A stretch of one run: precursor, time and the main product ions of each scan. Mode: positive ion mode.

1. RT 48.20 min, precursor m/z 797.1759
strong (>30%): 797.1770
medium (5-30%): 195.0055 226.9532 359.0665 422.9027 445.3806 467.1132 541.1307 792.8813 793.5170 794.5299

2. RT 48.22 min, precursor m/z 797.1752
strong (>30%): 797.1764
medium (5-30%): 158.9711 195.0071 198.9778 226.9555 284.9736 285.0459 300.0648 359.0345 359.0671 396.2075 448.1375 467.1199 541.1312 794.5289
weak (<5%): 498.9119 793.5209

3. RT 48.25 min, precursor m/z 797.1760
strong (>30%): 797.1779
medium (5-30%): 195.0099 207.9957 226.9576 299.0599 366.9121 398.3476 430.9084 467.1051 503.1129 532.4236 541.1348 743.5091 793.5145
weak (<5%): 359.0630 430.9333

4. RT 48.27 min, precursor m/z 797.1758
strong (>30%): 797.1766
medium (5-30%): 195.0060 211.0119 244.9713 265.9644 285.0383 295.9459 430.9097 478.2342 511.2627 525.2905 541.1320 614.9072 625.5139 626.5139 794.5009
weak (<5%): 226.9575 359.0614 467.1122 793.4896

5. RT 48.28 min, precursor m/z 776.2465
strong (>30%): 223.0688 355.0770 356.0772 371.1080 372.1085 429.0988
medium (5-30%): 149.0485 281.0568 297.0890 298.0883 299.0692 300.0707 341.0229 357.0769 359.0336 373.1053 430.1003 431.0965 445.1276 446.1294 503.1190 504.1144

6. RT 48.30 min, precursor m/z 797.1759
strong (>30%): 797.1803
medium (5-30%): 158.9711 195.0060 198.9710 199.9848 226.9548 265.9968 311.3141 359.0603 467.1234 541.1169
weak (<5%): 285.0383 794.5240 795.5490

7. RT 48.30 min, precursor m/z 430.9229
strong (>30%): 90.9794 158.9676
medium (5-30%): 111.1143 176.9780 226.9580 227.9621 230.9796 295.1528 311.3351

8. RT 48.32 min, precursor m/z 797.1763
strong (>30%): 797.1789
medium (5-30%): 285.0459 359.0583 467.1061 541.1348 794.5253
weak (<5%): 176.9938 194.9996 198.9742 294.9411 310.9213 388.9585 430.9262 537.2592 735.5228 789.5703

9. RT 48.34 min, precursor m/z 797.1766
strong (>30%): 797.1755
medium (5-30%): 226.9555 285.0453 359.0603 467.1121 541.1327
weak (<5%): 195.0046 198.9794 297.0963 457.1778 554.5287 597.2754 720.6346 794.5339

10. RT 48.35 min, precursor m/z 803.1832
strong (>30%): 359.0638 467.1105 541.1312 542.1329
medium (5-30%): 285.0433 286.0461 360.0638 361.0618 468.1136 469.1104 543.1290 544.1245 615.1516 800.1808
weak (<5%): 137.0029 211.0220

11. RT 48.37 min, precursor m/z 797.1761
strong (>30%): 797.1787
medium (5-30%): 140.9747 158.9691 195.0048 270.9849 285.0396 294.9581 359.0614 541.1324 793.5753
weak (<5%): 211.0234 226.9525 421.9062 433.0876 467.1108 783.3529 793.5361

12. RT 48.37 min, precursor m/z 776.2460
strong (>30%): 223.0676 299.0688 355.0768 356.0772 371.1092 372.1082 429.0972
medium (5-30%): 224.0694 281.0574 297.0876 298.0896 300.0662 341.0241 357.0758 359.0375 373.1036 430.0987 431.0930 445.1271 446.1299 447.1276 503.1141

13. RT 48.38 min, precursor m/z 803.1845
strong (>30%): 285.0438 359.0642 360.0655 467.1112 468.1122 541.1317 542.1323
medium (5-30%): 211.0240 226.9558 286.0425 361.0620 469.1100 470.1108 543.1280 544.1300 615.1500 800.1655 801.1745
weak (<5%): 137.0042 545.1274 616.1555 803.1768

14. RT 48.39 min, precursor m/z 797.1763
strong (>30%): 797.1748
medium (5-30%): 158.9672 359.0598 467.1208 541.1188 541.1595
weak (<5%): 195.0076 198.9766 285.0426 294.9463 299.0634 410.9867 420.8852 433.0706 498.9204 603.5344 659.2763 794.4988

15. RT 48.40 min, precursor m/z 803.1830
strong (>30%): 285.0437 359.0639 360.0635 467.1125 468.1088 541.1306 542.1334
medium (5-30%): 226.9556 286.0469 361.0623 469.1104 470.1074 543.1307 544.1304 615.1541 800.1783 801.1795 803.1739
weak (<5%): 362.0644 393.0932 616.1569 799.1736

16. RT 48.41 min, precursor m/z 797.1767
strong (>30%): 797.1719
medium (5-30%): 211.0192 285.0411 359.0619 418.0671 467.1172 541.1255 750.6449 794.5198 795.5206
weak (<5%): 195.0075 469.3273 794.4625

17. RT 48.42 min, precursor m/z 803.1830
strong (>30%): 285.0434 359.0640 360.0646 467.1102 468.1101 541.1307 542.1312
medium (5-30%): 226.9552 286.0395 287.0404 361.0625 433.0855 469.1094 543.1295 544.1281 799.1757 800.1739 801.1666
weak (<5%): 470.1044

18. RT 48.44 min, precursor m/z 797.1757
strong (>30%): 797.1740
medium (5-30%): 195.0074 198.9822 285.0389 359.0636 467.1089 541.1361 794.5366
weak (<5%): 221.0860 226.9555 256.9737 282.0709 794.4983

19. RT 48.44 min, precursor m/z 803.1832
strong (>30%): 359.0642 467.1111 541.1309
medium (5-30%): 137.0034 226.9552 285.0438 360.0657 361.0612 433.0843 468.1123 469.1077 470.1087 542.1307 543.1298 544.1339 800.1669
weak (<5%): 158.9668 286.0465 377.0797 498.9154 615.1498 801.1758

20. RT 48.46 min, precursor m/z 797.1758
strong (>30%): 797.1745
medium (5-30%): 195.0100 226.9558 256.9782 285.0423 359.0617 467.1069 541.1288 615.1636 795.5703
weak (<5%): 198.9779 358.1066 432.0703 794.4883

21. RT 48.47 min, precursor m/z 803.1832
strong (>30%): 359.0641 467.1105 468.1136 541.1317
medium (5-30%): 137.0052 285.0440 360.0644 361.0639 433.0822 469.1069 470.1121 542.1334 543.1307 544.1293 615.1565
weak (<5%): 355.0806 799.1735 800.1844 803.1889

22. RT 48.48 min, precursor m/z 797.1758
strong (>30%): 797.1757
medium (5-30%): 158.9676 192.9866 195.0052 198.9766 226.9500 270.9816 359.0682 429.1079 467.1107 493.0221 541.1260 694.5496 726.6198
weak (<5%): 211.0251 285.0411 337.2796 615.1548

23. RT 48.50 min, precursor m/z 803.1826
strong (>30%): 285.0432 359.0645 467.1114 541.1292 542.1313
medium (5-30%): 211.0257 286.0440 360.0633 361.0631 433.0810 468.1111 469.1084 543.1285 544.1287 615.1543 800.1743
weak (<5%): 137.0017 362.0631 470.1108 801.1716

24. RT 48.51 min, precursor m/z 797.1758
strong (>30%): 797.1779
medium (5-30%): 195.0063 222.0088 270.9816 358.0953 359.0632 359.1609 362.9483 375.1080 467.1129 541.1316 622.4940 789.4474 794.0912 795.2402
weak (<5%): 198.9799 285.0450 794.5131 795.6716

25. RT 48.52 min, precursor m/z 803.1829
strong (>30%): 285.0435 359.0643 467.1112 541.1329 542.1310 543.1302
medium (5-30%): 226.9560 286.0432 360.0641 361.0611 468.1136 469.1078 470.1078 544.1316 545.1283 615.1555 800.1755
weak (<5%): 137.0047 287.0468 616.1538

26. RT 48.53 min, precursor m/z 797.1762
strong (>30%): 797.1741
medium (5-30%): 195.0067 211.0234 359.0634 467.1127 541.1274
weak (<5%): 198.9816 208.0129 258.9679 285.0543 362.9315 432.9470 615.1494 793.4892 794.6046

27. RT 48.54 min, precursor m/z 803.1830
strong (>30%): 285.0439 359.0644 467.1106 541.1319 542.1344
medium (5-30%): 360.0630 361.0620 362.0617 468.1120 469.1074 470.1131 543.1302 544.1272 615.1544 799.1683 800.1730 801.1769 803.1821
weak (<5%): 226.9573 286.0425 287.0429

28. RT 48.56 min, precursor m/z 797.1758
strong (>30%): 797.1772
medium (5-30%): 121.9333 130.0767 158.9661 207.9986 226.9523 359.0638 467.1148 541.1319 691.4717 793.5067 793.5782 794.5144
weak (<5%): 195.0080 377.0785 789.5845

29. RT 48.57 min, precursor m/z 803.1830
strong (>30%): 359.0633 467.1122 541.1328 542.1323
medium (5-30%): 285.0435 286.0457 287.0421 360.0646 361.0644 468.1128 469.1102 470.1089 543.1317 544.1320 615.1460 800.1705
weak (<5%): 226.9556 362.9338 545.1375 799.1642

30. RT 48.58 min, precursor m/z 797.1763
strong (>30%): 797.1746
medium (5-30%): 158.9661 198.9801 226.9545 285.0454 359.0623 467.1026 541.1351
weak (<5%): 137.0038 179.0073 195.0071 281.0493 319.0340 362.9315 409.1587 517.0834 660.5226 794.5159 794.5933 795.5711

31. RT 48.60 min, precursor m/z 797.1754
strong (>30%): 797.1788
medium (5-30%): 163.0406 195.0046 216.9921 222.9994 226.9534 284.1183 285.0427 299.0583 359.0679 362.9428 430.9204 467.1102 525.1401 541.1282 794.5204 794.5912 795.2294 795.5711

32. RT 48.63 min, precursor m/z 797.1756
strong (>30%): 797.1782
medium (5-30%): 195.0088 198.9804 226.9510 285.0466 294.9581 359.0027 359.0650 413.2736 430.9345 467.1137 525.3069 534.9501 541.1369 793.5164 794.5189 794.5823
weak (<5%): 731.6047

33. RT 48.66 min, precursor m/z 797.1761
strong (>30%): 797.1758
medium (5-30%): 175.0365 195.0062 226.9524 359.0638 407.3428 413.2674 467.1138 541.1229
weak (<5%): 158.9701 285.0426 615.1513 665.5627 794.5787 795.2477

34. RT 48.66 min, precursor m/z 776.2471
strong (>30%): 223.0688 299.0680 355.0771 356.0786 371.1084 372.1095 429.0985
medium (5-30%): 224.0689 281.0561 297.0880 298.0913 300.0698 341.0206 357.0747 359.0349 360.0358 373.1052 374.1034 430.0978 431.0949 445.1311 447.1246

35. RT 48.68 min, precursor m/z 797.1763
strong (>30%): 797.1747
medium (5-30%): 158.9623 184.0787 226.9557 301.2129 354.9005 359.0638 430.7859 433.0918 467.1176 541.1283 619.3033 793.5215 793.5850
weak (<5%): 195.0062 285.0443 603.5416 794.5487 795.5281 795.5799

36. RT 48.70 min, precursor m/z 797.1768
strong (>30%): 797.1756
medium (5-30%): 158.9711 195.0093 198.9851 226.9537 228.9654 270.9839 285.0441 359.0611 388.9625 406.3281 430.9313 433.2325 467.1081 541.1397 730.5270 793.5096 793.5731 794.5840
weak (<5%): 294.9432 413.2720 498.9116

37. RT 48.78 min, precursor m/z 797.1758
strong (>30%): 797.1774
medium (5-30%): 195.0025 198.9750 226.9550 242.9278 266.1784 359.0730 389.0291 413.2704 414.2915 430.9314 431.9215 467.1158 541.1363 793.5447 794.5585 794.6046

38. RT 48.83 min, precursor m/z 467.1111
strong (>30%): 467.1110
medium (5-30%): 129.9911 158.9708 261.0358 265.9709 346.0155 401.2220 403.1559 464.3195 465.2450
weak (<5%): 399.1893

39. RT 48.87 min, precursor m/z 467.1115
strong (>30%): 467.1111
medium (5-30%): 129.9906 182.0529 195.0077 226.9553 228.9654 242.2156 345.0286 396.1877 419.2144

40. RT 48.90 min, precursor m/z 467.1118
strong (>30%): 467.1133
medium (5-30%): 129.9894 148.0010 174.0592 198.9794 211.1303 227.9646 328.0034
weak (<5%): 158.9674 399.1833

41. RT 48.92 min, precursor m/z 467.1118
strong (>30%): 467.1107
medium (5-30%): 158.9669 361.0324
weak (<5%): 129.9883 197.9810 226.9463 400.2013 448.3986 465.2456

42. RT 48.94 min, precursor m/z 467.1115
strong (>30%): 467.1116
medium (5-30%): 129.9857 399.1810
weak (<5%): 287.0652 361.0203 446.2916 465.2374

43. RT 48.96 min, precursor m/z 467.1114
strong (>30%): 467.1110
medium (5-30%): 129.9852 158.9661 198.9626 242.2125 401.2976
weak (<5%): 107.9709 159.9705 264.9504 359.0253 399.1851 465.2479

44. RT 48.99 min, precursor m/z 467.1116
strong (>30%): 467.1107
medium (5-30%): 158.9689
weak (<5%): 169.0567 226.9525 299.0702 361.0400 399.1783 459.2889

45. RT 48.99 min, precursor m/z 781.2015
strong (>30%): 781.2048
medium (5-30%): 373.1053 430.9277
weak (<5%): 109.1030 158.9714 167.9930 195.0092 223.0694 242.9309 285.0220 355.0797 356.0790 359.0645 371.1088 393.3085 394.3060 413.2876 429.0957 430.1062 433.0918 447.9019 762.0957

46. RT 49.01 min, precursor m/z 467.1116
strong (>30%): 467.1115
medium (5-30%): 129.9894 226.9545
weak (<5%): 158.9684 193.0916 399.1953 448.3270 465.2585

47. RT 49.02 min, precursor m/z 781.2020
strong (>30%): 781.2014
medium (5-30%): 106.9496 226.9526 242.0733 299.0716 300.0703 355.0772 356.0744 358.0743 362.9201 371.1750 372.1040 393.3048 413.2758 445.1315 506.1368 779.2151
weak (<5%): 208.0043 224.0637 244.9776 394.3134 582.6133

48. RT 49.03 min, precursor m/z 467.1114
strong (>30%): 467.1113
medium (5-30%): 129.9898 158.9689 226.9527 361.0419
weak (<5%): 179.0712 185.1215 270.2391 329.2397 399.1801 400.1985 465.2395

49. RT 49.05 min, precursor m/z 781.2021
strong (>30%): 226.9576 781.2010
medium (5-30%): 124.9376 207.0162 208.0029 223.0755 225.0678 242.9278 297.0860 301.0589 356.0757 357.0701 361.0287 371.1175 374.1049 393.3065 414.2462 433.1001 467.9757 498.3477 643.5547 770.8483

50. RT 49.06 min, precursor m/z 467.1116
strong (>30%): 467.1105
weak (<5%): 129.9895 158.9665 169.0512 170.0532 197.9783 226.9573 265.9741 329.2507 331.2560 399.1945 444.3866 453.1309 465.2621 465.3642

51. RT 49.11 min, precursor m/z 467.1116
strong (>30%): 467.1109
medium (5-30%): 399.1872 400.1886
weak (<5%): 129.9894 158.9661 226.9501 300.0545 361.0211 423.1686

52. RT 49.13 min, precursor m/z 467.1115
strong (>30%): 467.1121
medium (5-30%): 129.9915 355.0915 465.3856
weak (<5%): 158.9661 199.0776 221.1653 223.0618 305.1250 311.0966 333.2131 334.2229 399.1933 400.1951

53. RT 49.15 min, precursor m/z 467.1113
strong (>30%): 467.1125
weak (<5%): 129.9915 147.0712 158.9686 175.0207 361.0362 362.0267 463.3418

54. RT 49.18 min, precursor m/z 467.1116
strong (>30%): 467.1104
medium (5-30%): 158.9674
weak (<5%): 90.9801 129.9919 197.9822 226.9564 263.0468 326.1801 360.0546 361.0299 365.1812 396.2194 399.1819 400.1808 465.2357

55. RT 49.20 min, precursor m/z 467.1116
strong (>30%): 467.1102
medium (5-30%): 129.9938 149.0648 158.9679
weak (<5%): 151.0402 190.0917 226.9558 399.1895 464.3267 465.3258

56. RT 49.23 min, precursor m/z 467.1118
strong (>30%): 467.1113
medium (5-30%): 129.9906 158.9687
weak (<5%): 141.1211 226.9568 329.1690 345.0028 399.1872

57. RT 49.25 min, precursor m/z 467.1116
strong (>30%): 467.1096
weak (<5%): 129.9921 139.0689 151.0304 158.9661 164.9197 226.9619 247.1359 329.2289 329.2542 335.2342 362.0343 399.1904

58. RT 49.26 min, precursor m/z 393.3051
strong (>30%): 141.0739 149.0286 158.9661 281.1766 302.1142 303.2073 337.2249 346.2448
medium (5-30%): 391.1908

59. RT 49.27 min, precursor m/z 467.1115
strong (>30%): 467.1101
medium (5-30%): 129.9880 158.9696 226.9570 360.0470 399.1893 465.2312
weak (<5%): 361.0338 465.2760

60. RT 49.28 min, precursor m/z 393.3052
strong (>30%): 129.9928 149.0268 150.0277 281.1787 391.2038 393.3082

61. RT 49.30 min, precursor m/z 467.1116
strong (>30%): 467.1089
medium (5-30%): 129.9928 158.9677 295.0982 301.1404
weak (<5%): 399.1725 465.2418

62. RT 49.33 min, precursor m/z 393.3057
strong (>30%): 149.0264 281.1800 283.1907 391.2069 393.3087

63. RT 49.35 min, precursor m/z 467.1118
strong (>30%): 467.1093
medium (5-30%): 97.1052 158.9682 226.9585 263.0959 343.0220 356.3854 395.1080 399.2688

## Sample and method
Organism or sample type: Pseudomonas aeruginosa
MS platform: maXis
Preparation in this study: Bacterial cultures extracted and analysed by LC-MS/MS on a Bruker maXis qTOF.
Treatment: pyocyanin
Strain: PAO1 phzF2 transposon mutant
Genotype: phzF2 transposon insertion mutant
Dataset: Paeruginosa PAO1 - PhzF2 metabolomics
